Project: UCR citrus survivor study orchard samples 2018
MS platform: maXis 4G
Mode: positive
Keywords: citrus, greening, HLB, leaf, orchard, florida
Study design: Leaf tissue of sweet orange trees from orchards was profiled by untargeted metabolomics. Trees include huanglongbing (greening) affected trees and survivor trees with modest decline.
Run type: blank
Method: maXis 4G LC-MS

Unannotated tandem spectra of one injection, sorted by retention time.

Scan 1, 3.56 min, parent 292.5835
        mz  Abund [%]
   89.0587          7
  132.0592          5
  158.0633          4
  175.0063          5
  229.0757          8
  251.0678        100
  252.0733         14
  266.0533          6
  269.0781         16
  269.1425          4
  289.0569          7
  290.0804          8

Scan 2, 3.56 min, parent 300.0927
        mz  Abund [%]
  139.0186         10
  163.0742         17
  174.0507         10
  175.0364         65
  176.0377         16
  187.0397          9
  213.0543         16
  231.1004        100
  232.1006         10
  235.0323         10
  243.0996         10
  247.0783          8
  265.7397         11
  266.0556         11
  267.0115          9
  281.0943         12
  297.0863         10
  298.1908         12

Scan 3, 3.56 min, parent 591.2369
        mz  Abund [%]
  243.1716         13
  244.1749         10
  265.0843         28
  267.0639         11
  267.0977         19
  285.0434         12
  331.2240         14
  337.1105         19
  345.2391         27
  346.2389         12
  349.0697         10
  349.1388        100
  350.0618         11
  350.1394         21
  351.1423         10
  361.2221         17
  371.1008         28
  380.1136         11

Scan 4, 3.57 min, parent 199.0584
        mz  Abund [%]
   89.9406         44
   95.0872         38
   96.9691         38
  109.0618         44
  110.9769         54
  128.9588         57
  134.9615         53
  143.0075         61
  148.0874         40
  156.0780         38
  167.0327         40
  176.0425         88
  176.9851         47
  185.0629         28
  188.0216         40
  189.0511         35
  194.0496         53
  197.0590        100

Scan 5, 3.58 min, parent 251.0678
        mz  Abund [%]
   84.9588          2
   97.0262          2
  111.0037          2
  120.9835          1
  123.0387          3
  146.0683          2
  182.0419          2
  194.1238          2
  195.0665          2
  213.0522          2
  251.0680        100

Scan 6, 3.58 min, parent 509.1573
        mz  Abund [%]
  251.0686         49
  252.0710          5
  269.0809          7
  281.0785        100
  282.0834         18
  299.0889         19

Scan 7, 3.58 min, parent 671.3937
        mz  Abund [%]
   81.0298          6
  125.0582         13
  243.1700         10
  244.1741          7
  345.2426         32
  346.2464         18
  349.1407        100
  350.1443         19
  351.1477          5
  401.1121          6
  441.1477          5

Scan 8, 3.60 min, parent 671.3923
        mz  Abund [%]
   81.0300          6
  107.0848          4
  125.0579         14
  163.1477          9
  243.1720         21
  345.2402         55
  346.2428         23
  349.1423        100
  350.1450         16

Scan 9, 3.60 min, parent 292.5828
        mz  Abund [%]
  214.0605          4
  251.0683        100
  252.0695         13
  269.0770         12
  290.0773          4

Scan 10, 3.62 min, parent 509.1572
        mz  Abund [%]
  251.0686         41
  252.0728          8
  265.0863          5
  269.0771          6
  281.0787        100
  282.0811         17
  299.0894         18

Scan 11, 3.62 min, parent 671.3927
        mz  Abund [%]
   81.0307          5
  125.0571         12
  163.1474          5
  243.1710         11
  244.1784          4
  345.2402         54
  346.2456         11
  349.1405        100
  350.1480         21
  351.1493          4
  401.1104          5
  417.1202          6

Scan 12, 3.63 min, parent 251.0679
        mz  Abund [%]
  109.0995          4
  121.0657          3
  159.0437          3
  178.0468          2
  179.0562          3
  180.0701          3
  182.0513          3
  187.0273          3
  191.0210          2
  195.0600          3
  197.0972          2
  197.1512          3
  200.1061          2
  204.0179          3
  216.0929          2
  220.0854          1
  251.0696        100

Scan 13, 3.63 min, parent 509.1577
        mz  Abund [%]
  251.0691         46
  252.0704          8
  269.0803         10
  281.0787        100
  282.0804         19
  299.0871         21

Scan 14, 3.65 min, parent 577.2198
        mz  Abund [%]
   81.0302          9
  345.2398         12
  346.2444         10
  349.1424        100
  350.1414         23

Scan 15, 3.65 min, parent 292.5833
        mz  Abund [%]
  251.0683        100
  252.0715         12
  269.0766         11
  290.0779          5

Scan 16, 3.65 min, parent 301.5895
        mz  Abund [%]
  101.0561         16
  127.0521         19
  140.9914         22
  143.0510         16
  165.0725         18
  165.0913         18
  175.0388         40
  176.0390         23
  195.0532         16
  201.1633         17
  232.1139         20
  259.0895         47
  264.1370         16
  271.0609         15
  272.0680         35
  281.0756         24
  290.0806        100
  291.0844         54

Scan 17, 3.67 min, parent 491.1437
        mz  Abund [%]
  175.0370          7
  217.0507          6
  229.0824         11
  230.0920          9
  243.0938          5
  245.1142          9
  251.0697         13
  259.0987         33
  260.0958         45
  265.0842        100
  266.0688          5
  267.0970         10
  272.0690         11
  281.0763         11
  285.0451          8
  377.1045          8
  386.1096         30
  395.1128         14

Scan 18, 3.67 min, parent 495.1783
        mz  Abund [%]
  242.0845          6
  251.0702         30
  252.0739          7
  265.0847        100
  266.0866         22
  267.1009         44
  268.1014         14
  269.0767         11
  270.0763          5
  387.1115          6
  393.1127          5

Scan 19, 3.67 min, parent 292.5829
        mz  Abund [%]
  251.0685        100
  252.0707         12
  269.0753         14
  281.0733          6
  290.0801          5

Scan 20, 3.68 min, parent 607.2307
        mz  Abund [%]
   81.0312          5
  243.1733          5
  244.1787          5
  281.0788          5
  345.2392         10
  346.2425         13
  349.1415        100
  350.1456         22
  386.1133          5
  491.1414          4

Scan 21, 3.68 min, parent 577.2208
        mz  Abund [%]
   81.0305          8
  125.0566          4
  243.1703          9
  321.1454          5
  345.2413         10
  346.2421         14
  347.2454          5
  349.1409        100
  350.1445         17

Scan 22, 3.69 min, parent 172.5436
        mz  Abund [%]
   80.9908         10
   84.9556          6
   88.0085          7
   92.9498         12
   97.0639         14
  132.0030        100
  132.1017          9
  134.0094          9
  147.0212         15
  149.9477         11
  150.0145         20
  151.0190         13
  169.9749         11
  170.0427         17

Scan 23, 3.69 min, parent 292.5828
        mz  Abund [%]
  251.0678        100
  252.0737         13
  269.0780         20
  290.0807          6

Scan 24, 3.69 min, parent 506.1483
        mz  Abund [%]
  229.0464          4
  229.0865          8
  251.0675         39
  252.0738          6
  259.0978         32
  265.0820          7
  269.0752          9
  281.0785        100
  282.0790         11
  299.0880         14
  401.1175          4

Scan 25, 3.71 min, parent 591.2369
        mz  Abund [%]
   81.0300          8
  125.0576         16
  204.1861          8
  229.0831         12
  243.1711         11
  257.0619         11
  265.0840         19
  266.0806         11
  267.0987         10
  345.2384         24
  346.2390         13
  349.1412        100
  350.1436         25
  371.1011         47
  373.0620          7
  380.1148          7
  418.8937          7
  476.1346         24

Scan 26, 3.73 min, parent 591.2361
        mz  Abund [%]
   81.0316         16
  125.0554          6
  163.1453          7
  175.0399          7
  229.0794          7
  243.1746         10
  257.0616          7
  265.0844         13
  266.0728         12
  275.0691          7
  285.0465         10
  345.2394         19
  346.2481          7
  349.1415        100
  350.1433         12
  371.1049         45
  412.1280          6
  476.1463         13

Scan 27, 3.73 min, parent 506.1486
        mz  Abund [%]
  229.0854          8
  251.0682         53
  252.0729          7
  259.0964         20
  260.0972          5
  269.0801          8
  281.0784        100
  282.0837         11
  299.0881         11

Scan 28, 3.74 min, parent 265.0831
        mz  Abund [%]
  113.0601         24
  121.1049         16
  134.0583         14
  141.0232         12
  148.0114         13
  153.0673         14
  159.0331         27
  182.0483         16
  194.0559         18
  195.0521         39
  210.0658         34
  213.0722         15
  222.9665         13
  227.0354         16
  241.0610         13
  253.0124         19
  263.0954         13
  265.0815        100

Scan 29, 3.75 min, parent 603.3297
        mz  Abund [%]
   81.0298          8
  107.0850          5
  125.0560          9
  147.1179          5
  243.1722         30
  272.0698          6
  281.0801         11
  327.1573          8
  343.2250          6
  345.2389         68
  346.2450         18
  349.1408        100
  350.1444         10
  386.1123          5

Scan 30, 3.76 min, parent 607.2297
        mz  Abund [%]
  281.0762          6
  345.2437          9
  346.2414         12
  349.1412        100
  350.1453         20
  386.1142          5
